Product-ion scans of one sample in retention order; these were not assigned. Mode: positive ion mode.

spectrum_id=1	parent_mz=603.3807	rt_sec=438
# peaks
88.1140; 100 / 89.1175; 18 /
279.1086; 22 / 335.1675; 39 /
488.4879; 16 / 586.3058; 12

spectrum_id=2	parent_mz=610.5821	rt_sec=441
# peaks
59.0645; 15 / 95.0861; 1 /
313.2794; 4 / 338.2798; 2 /
575.4857; 16 / 575.5118; 11 /
592.5919; 3 / 593.4893; 2 /
593.5167; 20 / 610.5885; 100

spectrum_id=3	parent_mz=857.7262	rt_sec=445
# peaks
184.0730; 16 / 797.6386; 8 /
799.6660; 100

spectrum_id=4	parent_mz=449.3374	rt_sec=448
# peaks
59.0630; 73 / 162.9468; 3 /
262.2538; 3 / 410.3049; 4 /
419.3126; 37 / 419.8166; 4 /
449.3363; 100

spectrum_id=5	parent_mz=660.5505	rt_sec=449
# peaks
311.2575; 4 / 337.2738; 32 /
339.2912; 21 / 361.2720; 6 /
363.2885; 13 / 365.3035; 4 /
625.5231; 33 / 642.5370; 5 /
643.5319; 49 / 660.5550; 100

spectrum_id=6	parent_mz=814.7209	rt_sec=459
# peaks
125.0006; 4 / 184.0732; 100 /
185.0763; 38 / 796.6767; 18 /
812.0875; 7

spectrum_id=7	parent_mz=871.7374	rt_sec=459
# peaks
184.0738; 14 / 813.6853; 100 /
871.7368; 18

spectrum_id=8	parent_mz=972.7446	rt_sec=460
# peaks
264.2673; 12 / 612.6074; 10 /
630.6189; 62 / 648.6282; 13 /
792.6743; 7 / 954.7214; 82 /
972.7355; 100

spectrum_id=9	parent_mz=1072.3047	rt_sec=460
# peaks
281.0492; 3 / 341.0162; 3 /
355.0695; 11 / 371.1031; 11 /
429.0922; 8 / 445.1205; 8 /
503.1103; 5 / 519.1462; 2 /
1037.2775; 9 / 1072.3041; 100

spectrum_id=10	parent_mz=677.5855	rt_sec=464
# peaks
59.0633; 13 / 558.1639; 6 /
579.5349; 31 / 616.1868; 8 /
617.1794; 79 / 677.5779; 100

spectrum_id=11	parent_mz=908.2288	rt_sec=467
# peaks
184.0747; 3 / 281.0496; 6 /
341.0179; 7 / 355.0703; 16 /
371.1008; 20 / 429.0885; 8 /
445.1204; 16 / 519.1365; 3 /
850.6671; 25 / 908.2332; 100

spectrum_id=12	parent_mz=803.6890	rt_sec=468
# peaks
184.0728; 20 / 185.0757; 5 /
186.0773; 2 / 413.2644; 13 /
785.6727; 1 / 803.6899; 100

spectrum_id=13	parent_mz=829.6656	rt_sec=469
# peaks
184.0728; 100 / 185.0767; 23 /
186.0771; 10 / 640.5978; 7 /
652.5958; 9 / 764.6009; 10 /
776.6053; 12 / 811.6890; 8 /
823.6632; 84 / 827.0331; 9

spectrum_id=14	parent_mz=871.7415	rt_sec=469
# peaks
184.0740; 13 / 766.6584; 5 /
811.6685; 9 / 813.6853; 100 /
871.7388; 47

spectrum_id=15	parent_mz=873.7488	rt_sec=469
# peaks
184.0737; 14 / 786.5972; 5 /
814.5797; 12 / 815.6989; 100 /
873.7562; 29

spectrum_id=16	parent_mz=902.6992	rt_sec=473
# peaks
184.0721; 11 / 603.5423; 1 /
801.6833; 25 / 802.6832; 4 /
815.6860; 2 / 823.6592; 2 /
840.6404; 1 / 844.6744; 5 /
902.6970; 100

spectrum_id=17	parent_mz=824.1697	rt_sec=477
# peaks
579.5417; 5 / 619.6044; 3 /
640.6022; 34 / 641.6043; 39 /
683.5956; 21 / 764.5920; 53 /
765.5938; 100 / 824.1676; 8

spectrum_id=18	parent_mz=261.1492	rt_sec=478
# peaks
98.9750; 100 / 99.9807; 23 /
140.0000; 30 / 140.9991; 42 /
158.9966; 36 / 159.0314; 34 /
159.9962; 24 / 160.0378; 48 /
219.1286; 51 / 220.0918; 17

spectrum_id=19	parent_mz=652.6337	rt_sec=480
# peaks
59.0625; 8 / 337.2738; 5 /
355.2843; 14 / 355.3163; 4 /
355.3288; 5 / 379.2854; 14 /
435.3424; 11 / 575.5034; 7 /
617.5567; 9 / 652.6337; 100

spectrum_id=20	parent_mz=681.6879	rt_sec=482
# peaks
59.0618; 19 / 60.0822; 4 /
88.1134; 11 / 496.2709; 12 /
552.3312; 17 / 607.3821; 9 /
608.3970; 40 / 621.4754; 3 /
663.6459; 11 / 664.4592; 100

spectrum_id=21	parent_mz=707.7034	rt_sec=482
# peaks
88.1134; 21 / 236.2405; 1 /
262.2510; 3 / 264.2687; 1 /
584.5779; 2 / 602.5843; 14 /
620.5999; 7 / 628.5872; 1 /
667.2283; 1 / 707.6989; 100

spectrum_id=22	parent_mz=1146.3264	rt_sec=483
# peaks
281.0547; 3 / 341.0088; 3 /
355.0699; 13 / 371.0982; 11 /
429.0858; 9 / 445.1213; 6 /
503.1075; 4 / 519.1249; 2 /
1111.2936; 13 / 1146.3136; 100

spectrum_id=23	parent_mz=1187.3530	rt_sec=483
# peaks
59.0613; 2 / 837.6836; 3 /
838.6974; 2 / 877.1834; 4 /
877.6600; 2 / 914.6514; 3 /
924.6714; 2 / 1127.6741; 1 /
1157.6737; 3 / 1187.3528; 100

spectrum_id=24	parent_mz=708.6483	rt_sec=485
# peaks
88.1134; 62 / 263.2551; 5 /
369.3548; 6 / 593.5048; 7 /
603.6014; 7 / 621.6024; 15 /
628.5077; 7 / 690.6171; 6 /
691.4835; 4 / 708.6588; 100

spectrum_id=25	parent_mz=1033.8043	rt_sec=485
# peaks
413.2639; 31 / 642.5737; 6 /
642.5944; 6 / 643.5256; 100 /
643.5839; 15 / 837.6809; 11 /
838.6855; 13 / 838.7343; 5 /
957.7507; 4 / 1033.8181; 71

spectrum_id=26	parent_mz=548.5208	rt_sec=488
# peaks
107.0496; 16 / 149.0601; 41 /
163.1116; 5 / 167.0702; 21 /
205.1225; 3 / 219.1723; 4 /
419.3534; 87 / 475.4157; 100 /
531.4781; 15

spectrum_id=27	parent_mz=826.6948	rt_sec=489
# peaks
184.0727; 20 / 654.6154; 8 /
778.6059; 21 / 815.6996; 100 /
816.7006; 13

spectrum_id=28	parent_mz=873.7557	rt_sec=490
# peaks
184.0728; 14 / 815.6977; 100

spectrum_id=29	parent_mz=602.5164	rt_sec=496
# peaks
88.1140; 34 / 170.1118; 3 /
171.1215; 1 / 172.1222; 3 /
262.2548; 2 / 414.2606; 2 /
585.5193; 1 / 602.5146; 100

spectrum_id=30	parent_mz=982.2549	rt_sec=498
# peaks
355.0667; 11 / 371.0987; 10 /
429.0933; 8 / 445.1249; 10 /
839.7017; 15 / 880.7120; 12 /
881.7104; 13 / 894.6916; 20 /
895.6913; 35 / 982.2601; 100

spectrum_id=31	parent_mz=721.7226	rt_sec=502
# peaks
88.1134; 22 / 264.2691; 5 /
369.3526; 5 / 370.3580; 7 /
451.2260; 3 / 580.5314; 6 /
604.6020; 21 / 616.6034; 13 /
622.6137; 8 / 721.7193; 100

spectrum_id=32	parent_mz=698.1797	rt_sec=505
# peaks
277.2180; 4 / 295.2274; 13 /
369.3522; 100 / 521.1442; 4 /
594.1749; 5 / 638.1577; 32 /
663.5706; 13 / 698.1818; 18

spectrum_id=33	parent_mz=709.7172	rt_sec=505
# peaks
88.1139; 35 / 264.2690; 4 /
586.5959; 1 / 604.6027; 23 /
622.6140; 8 / 709.7198; 100

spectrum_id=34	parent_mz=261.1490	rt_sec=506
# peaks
98.9761; 100 / 99.9791; 29 /
102.1296; 34 / 140.0011; 62 /
141.0042; 36 / 159.0020; 53 /
159.0304; 45 / 160.0335; 37 /
200.0495; 37 / 201.0623; 27

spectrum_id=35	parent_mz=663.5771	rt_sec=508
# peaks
277.2151; 6 / 295.2256; 13 /
369.3510; 70 / 370.3537; 6 /
477.4380; 5 / 495.2653; 8 /
551.3273; 5 / 562.4009; 4 /
576.4158; 7 / 663.5683; 100

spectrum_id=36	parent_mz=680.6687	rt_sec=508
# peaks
59.0634; 12 / 369.3509; 3 /
383.3138; 9 / 407.3161; 8 /
495.2670; 3 / 575.5008; 8 /
604.5981; 3 / 607.3812; 4 /
663.4488; 14 / 680.6627; 100

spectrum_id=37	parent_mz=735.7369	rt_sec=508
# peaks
88.1134; 24 / 264.2660; 2 /
612.6056; 1 / 630.6155; 14 /
636.6172; 1 / 648.6252; 6 /
735.7302; 100

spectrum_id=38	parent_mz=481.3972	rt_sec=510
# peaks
88.1130; 54 / 89.1155; 26 /
90.1193; 9 / 102.1297; 5 /
256.9994; 4 / 311.1742; 2 /
394.2062; 2 / 413.2715; 13 /
421.2282; 2 / 481.3983; 100

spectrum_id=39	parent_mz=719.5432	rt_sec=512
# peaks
88.1131; 13 / 369.3502; 2 /
370.3610; 1 / 604.5192; 1 /
604.5586; 1 / 614.6107; 1 /
632.6319; 6 / 633.6207; 1 /
703.5532; 1 / 719.5393; 100

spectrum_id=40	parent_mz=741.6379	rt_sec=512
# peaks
59.0626; 5 / 88.1136; 2 /
350.3408; 4 / 351.3401; 4 /
369.3499; 2 / 370.3567; 2 /
468.3976; 2 / 654.6447; 4 /
723.7553; 2 / 741.6396; 100

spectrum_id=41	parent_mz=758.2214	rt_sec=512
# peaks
147.0647; 2 / 184.0727; 1 /
221.0838; 3 / 281.0512; 15 /
341.0184; 7 / 355.0700; 5 /
415.0363; 5 / 429.0886; 9 /
503.1062; 12 / 758.2220; 100

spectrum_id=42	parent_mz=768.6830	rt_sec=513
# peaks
88.1131; 13 / 184.0735; 2 /
282.2786; 3 / 389.3032; 2 /
579.5272; 3 / 627.5370; 4 /
686.5737; 1 / 706.6186; 1 /
751.5258; 1 / 768.6812; 100

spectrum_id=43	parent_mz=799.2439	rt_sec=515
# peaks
149.0237; 26 / 167.0338; 7 /
184.0706; 11 / 262.1572; 7 /
391.2866; 67 / 392.2924; 61 /
695.6061; 11 / 739.1080; 6 /
748.5097; 6 / 799.2529; 100

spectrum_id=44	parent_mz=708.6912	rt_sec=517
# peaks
59.0634; 6 / 88.1136; 4 /
385.3391; 5 / 386.3557; 6 /
387.3542; 5 / 593.5076; 5 /
607.6143; 5 / 691.4827; 3 /
691.5800; 10 / 708.6998; 100

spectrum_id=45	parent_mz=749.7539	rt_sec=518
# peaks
88.1128; 18 / 370.3526; 4 /
632.6213; 5 / 644.6364; 14 /
648.6277; 3 / 650.6448; 11 /
654.1273; 3 / 662.6472; 6 /
691.6454; 3 / 749.7481; 100

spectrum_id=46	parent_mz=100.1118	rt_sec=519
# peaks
53.0383; 4 / 55.0575; 100 /
58.0683; 10 / 83.0875; 85 /
100.1148; 97

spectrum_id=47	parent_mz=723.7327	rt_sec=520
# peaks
88.1136; 36 / 264.2687; 3 /
369.3517; 18 / 370.3560; 24 /
600.6092; 2 / 618.6184; 20 /
636.6292; 9 / 688.5781; 3 /
706.5861; 2 / 723.7338; 100

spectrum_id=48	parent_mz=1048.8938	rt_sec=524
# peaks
88.1121; 5 / 184.0734; 5 /
413.2397; 3 / 413.2648; 7 /
413.2852; 3 / 657.5769; 5 /
658.6087; 100 / 766.5513; 9 /
990.7654; 3 / 1031.8003; 4

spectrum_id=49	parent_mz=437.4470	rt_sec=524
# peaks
88.1133; 100 / 149.0227; 18 /
150.0294; 4 / 350.3271; 5 /
350.3465; 7 / 354.1432; 5 /
354.1639; 6 / 392.2977; 24 /
437.4448; 43

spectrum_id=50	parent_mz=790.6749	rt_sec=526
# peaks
88.1129; 15 / 184.0734; 3 /
573.4879; 2 / 587.5011; 2 /
605.5521; 19 / 647.5626; 1 /
703.5757; 2 / 730.5772; 1 /
773.7693; 1 / 790.6637; 100

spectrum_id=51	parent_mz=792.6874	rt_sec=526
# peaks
88.1125; 36 / 184.0755; 4 /
308.2940; 7 / 387.2894; 6 /
389.3092; 5 / 510.3274; 2 /
607.5722; 6 / 651.5445; 4 /
775.7390; 3 / 792.6812; 100

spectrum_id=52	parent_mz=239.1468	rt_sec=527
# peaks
84.0800; 7 / 89.1162; 8 /
105.0342; 8 / 127.0485; 4 /
154.0857; 6 / 155.0387; 6 /
163.0748; 11 / 197.0958; 18 /
197.1449; 5 / 239.1458; 100

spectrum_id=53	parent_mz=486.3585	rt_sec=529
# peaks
59.0642; 3 / 88.1134; 45 /
299.1593; 2 / 399.2543; 3 /
427.3164; 3 / 469.4142; 1 /
486.3576; 100

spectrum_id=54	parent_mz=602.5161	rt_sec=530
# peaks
88.1136; 45 / 252.2646; 3 /
602.5192; 100

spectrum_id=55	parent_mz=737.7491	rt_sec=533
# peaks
88.1135; 60 / 264.2681; 8 /
614.6222; 3 / 632.6332; 43 /
650.6436; 20 / 737.7464; 100

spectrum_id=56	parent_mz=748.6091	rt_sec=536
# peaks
88.1134; 5 / 102.1312; 2 /
369.3483; 4 / 369.3629; 3 /
432.3474; 6 / 616.1769; 2 /
649.4606; 5 / 713.5771; 2 /
731.5706; 2 / 748.6110; 100

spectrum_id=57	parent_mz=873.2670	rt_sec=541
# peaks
59.0625; 5 / 184.0780; 3 /
562.4896; 1 / 574.4693; 2 /
575.4822; 2 / 614.4458; 2 /
786.6011; 16 / 855.6868; 1 /
856.7286; 4 / 873.2690; 100

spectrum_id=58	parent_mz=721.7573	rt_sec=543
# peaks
59.0637; 30 / 88.1133; 24 /
369.3481; 21 / 370.3597; 26 /
451.2318; 18 / 580.5258; 20 /
580.5544; 21 / 622.6520; 23 /
686.6133; 20 / 721.7534; 100

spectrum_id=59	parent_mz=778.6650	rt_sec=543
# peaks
221.0483; 12 / 461.3010; 3 /
473.3280; 22 / 491.3398; 3 /
617.1755; 5 / 725.6180; 6 /
731.5946; 3 / 743.6223; 73 /
761.6379; 11 / 778.6597; 100

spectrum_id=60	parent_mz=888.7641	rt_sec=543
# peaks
571.4761; 3 / 573.4868; 6 /
575.5022; 12 / 597.4872; 16 /
835.7224; 4 / 853.7273; 100 /
871.7303; 3 / 888.7594; 67

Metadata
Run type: pooled QC
Method: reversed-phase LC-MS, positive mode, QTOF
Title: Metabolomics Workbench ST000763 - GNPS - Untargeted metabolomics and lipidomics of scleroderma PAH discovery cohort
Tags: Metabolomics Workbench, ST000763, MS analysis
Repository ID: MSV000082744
